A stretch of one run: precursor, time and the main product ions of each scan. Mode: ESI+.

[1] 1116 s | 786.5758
Mz 184.0525 Int 100; Mz 185.0435 Int 42
Mz 186.1273 Int 44; Mz 187.0471 Int 9
Mz 645.6085 Int 19; Mz 743.5064 Int 28

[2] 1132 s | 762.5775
Mz 124.9995 Int 3; Mz 184.0729 Int 100
Mz 185.0766 Int 42; Mz 186.0773 Int 46
Mz 187.0808 Int 10

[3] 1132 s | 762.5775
Mz 184.0493 Int 100; Mz 185.0221 Int 47
Mz 186.0251 Int 44; Mz 187.0164 Int 13
Mz 188.0646 Int 2

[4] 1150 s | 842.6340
Mz 142.0635 Int 3; Mz 146.9814 Int 37
Mz 171.0315 Int 3; Mz 184.0728 Int 37
Mz 230.0801 Int 3; Mz 282.1622 Int 3
Mz 323.9600 Int 3; Mz 336.9572 Int 3
Mz 358.0335 Int 3; Mz 370.9905 Int 3
Mz 376.2468 Int 4; Mz 429.8683 Int 4
Mz 530.2078 Int 3; Mz 560.5654 Int 3
Mz 637.5172 Int 19; Mz 659.4996 Int 100
Mz 717.3030 Int 3; Mz 764.2823 Int 3
Mz 783.4944 Int 13; Mz 820.3361 Int 3

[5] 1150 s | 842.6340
Mz 184.1370 Int 2; Mz 659.5515 Int 12
Mz 783.5114 Int 100; Mz 784.6119 Int 46

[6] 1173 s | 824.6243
Mz 107.1122 Int 3; Mz 150.1806 Int 3
Mz 162.9553 Int 4; Mz 178.0186 Int 3
Mz 184.0728 Int 100; Mz 185.0766 Int 11
Mz 198.0888 Int 12; Mz 250.8447 Int 3
Mz 367.3676 Int 3; Mz 455.2948 Int 3
Mz 512.1033 Int 3; Mz 566.2381 Int 3
Mz 692.5571 Int 3

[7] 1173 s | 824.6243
Mz 184.1283 Int 15; Mz 415.3408 Int 3
Mz 478.4343 Int 5; Mz 491.4174 Int 2
Mz 528.3178 Int 2; Mz 641.5366 Int 5
Mz 764.6471 Int 10; Mz 765.5469 Int 86
Mz 766.6275 Int 100; Mz 807.7010 Int 4

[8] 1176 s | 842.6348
Mz 184.0320 Int 26; Mz 458.2789 Int 8
Mz 550.3339 Int 7; Mz 657.5652 Int 7
Mz 659.5563 Int 3; Mz 767.6602 Int 3
Mz 782.4772 Int 16; Mz 783.5190 Int 88
Mz 784.5885 Int 100; Mz 806.5741 Int 3
Mz 842.6234 Int 5

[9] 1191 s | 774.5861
Mz 184.0491 Int 100; Mz 185.0127 Int 20
Mz 186.0385 Int 4; Mz 385.2410 Int 4
Mz 390.2571 Int 13; Mz 730.5225 Int 2
Mz 756.5976 Int 3

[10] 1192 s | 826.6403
Mz 184.0902 Int 18; Mz 225.9739 Int 3
Mz 256.2853 Int 3; Mz 308.3380 Int 5
Mz 309.3083 Int 5; Mz 440.4042 Int 5
Mz 462.3874 Int 10; Mz 463.5425 Int 4
Mz 464.5469 Int 9; Mz 546.9105 Int 6
Mz 583.6993 Int 3; Mz 585.6852 Int 6
Mz 627.7668 Int 4; Mz 641.7209 Int 13
Mz 643.8002 Int 5; Mz 660.4540 Int 3
Mz 683.7953 Int 5; Mz 690.5513 Int 4
Mz 707.5324 Int 3; Mz 710.6433 Int 6
Mz 725.7953 Int 2; Mz 739.8148 Int 5
Mz 764.6558 Int 9; Mz 766.6585 Int 7
Mz 767.6160 Int 100; Mz 768.6414 Int 90
Mz 783.8405 Int 10; Mz 790.6989 Int 3
Mz 791.8295 Int 7; Mz 794.9042 Int 11
Mz 797.7870 Int 4; Mz 798.8845 Int 7
Mz 800.0405 Int 4; Mz 808.9032 Int 17
Mz 809.6841 Int 3; Mz 818.1324 Int 4

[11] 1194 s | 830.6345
Mz 124.9990 Int 3; Mz 126.1646 Int 2
Mz 146.9812 Int 12; Mz 164.8268 Int 2
Mz 184.0728 Int 100; Mz 185.0767 Int 8
Mz 296.8087 Int 3; Mz 326.9692 Int 2
Mz 330.7991 Int 3; Mz 433.7859 Int 2
Mz 506.8600 Int 2; Mz 613.6733 Int 2
Mz 619.4814 Int 2; Mz 633.2448 Int 2
Mz 646.5581 Int 4; Mz 647.4354 Int 7
Mz 647.5584 Int 47; Mz 771.5544 Int 10

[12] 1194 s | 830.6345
Mz 184.0378 Int 10; Mz 504.2974 Int 7
Mz 526.3834 Int 3; Mz 646.7922 Int 3
Mz 647.5256 Int 14; Mz 689.6669 Int 2
Mz 707.5190 Int 4; Mz 771.4763 Int 100
Mz 772.5992 Int 55; Mz 790.5699 Int 4
Mz 794.6916 Int 5; Mz 812.5024 Int 3
Mz 830.6373 Int 4

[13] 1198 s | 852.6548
Mz 310.3679 Int 2; Mz 488.3026 Int 3
Mz 507.5527 Int 3; Mz 524.3380 Int 3
Mz 561.9778 Int 3; Mz 587.6276 Int 3
Mz 607.5026 Int 2; Mz 611.8195 Int 3
Mz 623.4261 Int 4; Mz 669.5508 Int 6
Mz 711.5936 Int 15; Mz 754.4916 Int 3
Mz 768.2071 Int 4; Mz 792.5965 Int 9
Mz 793.5419 Int 48; Mz 794.6772 Int 100
Mz 795.7635 Int 8; Mz 809.4555 Int 4
Mz 816.6677 Int 5; Mz 817.6974 Int 2
Mz 823.6158 Int 4; Mz 832.7331 Int 2
Mz 834.4943 Int 5

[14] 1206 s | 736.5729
Mz 124.9995 Int 3; Mz 184.0728 Int 100
Mz 185.0764 Int 25; Mz 186.0772 Int 10

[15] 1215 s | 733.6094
Mz 184.0728 Int 100; Mz 185.0764 Int 25
Mz 186.0772 Int 10

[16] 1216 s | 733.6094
Mz 184.0662 Int 100; Mz 185.0594 Int 32
Mz 186.1081 Int 9; Mz 715.6504 Int 21

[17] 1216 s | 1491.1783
Mz 713.6593 Int 2; Mz 731.6650 Int 53
Mz 745.6964 Int 3; Mz 760.6655 Int 81
Mz 774.6774 Int 9; Mz 943.6730 Int 100

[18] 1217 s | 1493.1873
Mz 714.7578 Int 2; Mz 731.5658 Int 31
Mz 732.5890 Int 50; Mz 733.5912 Int 28
Mz 746.7680 Int 3; Mz 760.5964 Int 43
Mz 761.5880 Int 73; Mz 762.6028 Int 43
Mz 774.5837 Int 5; Mz 775.6597 Int 6
Mz 776.6707 Int 4; Mz 864.7095 Int 2
Mz 943.6412 Int 41; Mz 944.6844 Int 100
Mz 945.6625 Int 72

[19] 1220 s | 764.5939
Mz 124.9995 Int 3; Mz 184.0729 Int 100
Mz 185.0765 Int 44; Mz 186.0773 Int 45
Mz 187.0808 Int 10

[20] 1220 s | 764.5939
Mz 184.0475 Int 100; Mz 185.0446 Int 51
Mz 186.0624 Int 57; Mz 187.0776 Int 13
Mz 499.4310 Int 2; Mz 637.0706 Int 7
Mz 735.5126 Int 2

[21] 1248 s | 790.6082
Mz 124.9995 Int 4; Mz 184.0729 Int 100
Mz 185.0765 Int 41; Mz 186.0772 Int 45
Mz 187.0809 Int 9

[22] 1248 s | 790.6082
Mz 184.0219 Int 100; Mz 185.0154 Int 42
Mz 186.0182 Int 36; Mz 187.0282 Int 7

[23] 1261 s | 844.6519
Mz 184.0808 Int 96; Mz 534.6154 Int 5
Mz 550.3126 Int 17; Mz 659.7620 Int 14
Mz 661.6912 Int 5; Mz 703.6188 Int 2
Mz 784.6717 Int 4; Mz 785.6654 Int 59
Mz 786.6830 Int 100; Mz 826.7970 Int 2

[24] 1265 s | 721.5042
Mz 184.0320 Int 100; Mz 185.0406 Int 29
Mz 186.0974 Int 15; Mz 280.2730 Int 4
Mz 478.3740 Int 3; Mz 479.5420 Int 3
Mz 480.4517 Int 4; Mz 597.6581 Int 3

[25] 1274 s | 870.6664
Mz 184.1041 Int 12; Mz 307.2123 Int 5
Mz 309.2476 Int 8; Mz 550.4085 Int 3
Mz 810.6072 Int 5; Mz 811.5965 Int 19
Mz 812.6423 Int 100; Mz 870.6555 Int 9

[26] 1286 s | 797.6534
Mz 184.0562 Int 80; Mz 185.0392 Int 8
Mz 414.3174 Int 4; Mz 487.1974 Int 2
Mz 505.2180 Int 3; Mz 657.5630 Int 16
Mz 675.5627 Int 11; Mz 738.5920 Int 5
Mz 739.6047 Int 3; Mz 755.5286 Int 100
Mz 779.6978 Int 9; Mz 780.7031 Int 11
Mz 797.6516 Int 5

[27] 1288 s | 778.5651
Mz 385.2975 Int 18; Mz 386.2976 Int 26
Mz 387.2928 Int 13; Mz 389.3707 Int 43
Mz 390.2919 Int 100; Mz 392.2949 Int 65
Mz 393.2993 Int 82; Mz 394.3022 Int 32
Mz 637.5439 Int 4; Mz 748.8177 Int 3
Mz 759.6168 Int 13; Mz 760.5887 Int 36

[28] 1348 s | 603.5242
Mz 135.1278 Int 5; Mz 149.1257 Int 7
Mz 245.2266 Int 10; Mz 246.2379 Int 9
Mz 247.2648 Int 6; Mz 248.2407 Int 5
Mz 263.2562 Int 20; Mz 264.2482 Int 18
Mz 265.2632 Int 16; Mz 266.2664 Int 15
Mz 319.2695 Int 23; Mz 320.3088 Int 27
Mz 321.2552 Int 8; Mz 322.3113 Int 7
Mz 337.3109 Int 6; Mz 338.2981 Int 7
Mz 339.3017 Int 12; Mz 340.2943 Int 14
Mz 420.4048 Int 5; Mz 434.4040 Int 6
Mz 490.4434 Int 7; Mz 492.5521 Int 5
Mz 504.4210 Int 9; Mz 506.4462 Int 4
Mz 509.5138 Int 5; Mz 510.5210 Int 30
Mz 511.5003 Int 9; Mz 518.5211 Int 5
Mz 527.5094 Int 7; Mz 528.5067 Int 69
Mz 529.4768 Int 25; Mz 545.5253 Int 10
Mz 546.5343 Int 100; Mz 547.5317 Int 29
Mz 584.5958 Int 85; Mz 585.5766 Int 46

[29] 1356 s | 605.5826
Mz 299.2827 Int 68; Mz 300.2530 Int 3
Mz 346.3693 Int 58; Mz 569.6126 Int 4
Mz 570.5817 Int 84; Mz 586.6418 Int 5
Mz 587.6968 Int 6; Mz 588.5806 Int 100

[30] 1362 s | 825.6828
Mz 184.0633 Int 100; Mz 765.6163 Int 4
Mz 766.6914 Int 18; Mz 807.7416 Int 23

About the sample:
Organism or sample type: Homo sapiens
MS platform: LTQ Velos ETD
Study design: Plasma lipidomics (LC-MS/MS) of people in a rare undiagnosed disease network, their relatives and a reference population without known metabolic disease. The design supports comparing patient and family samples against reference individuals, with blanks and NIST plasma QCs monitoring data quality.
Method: LC-MS/MS lipidomics positive mode
Clinical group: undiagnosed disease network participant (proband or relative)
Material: blood plasma
Project: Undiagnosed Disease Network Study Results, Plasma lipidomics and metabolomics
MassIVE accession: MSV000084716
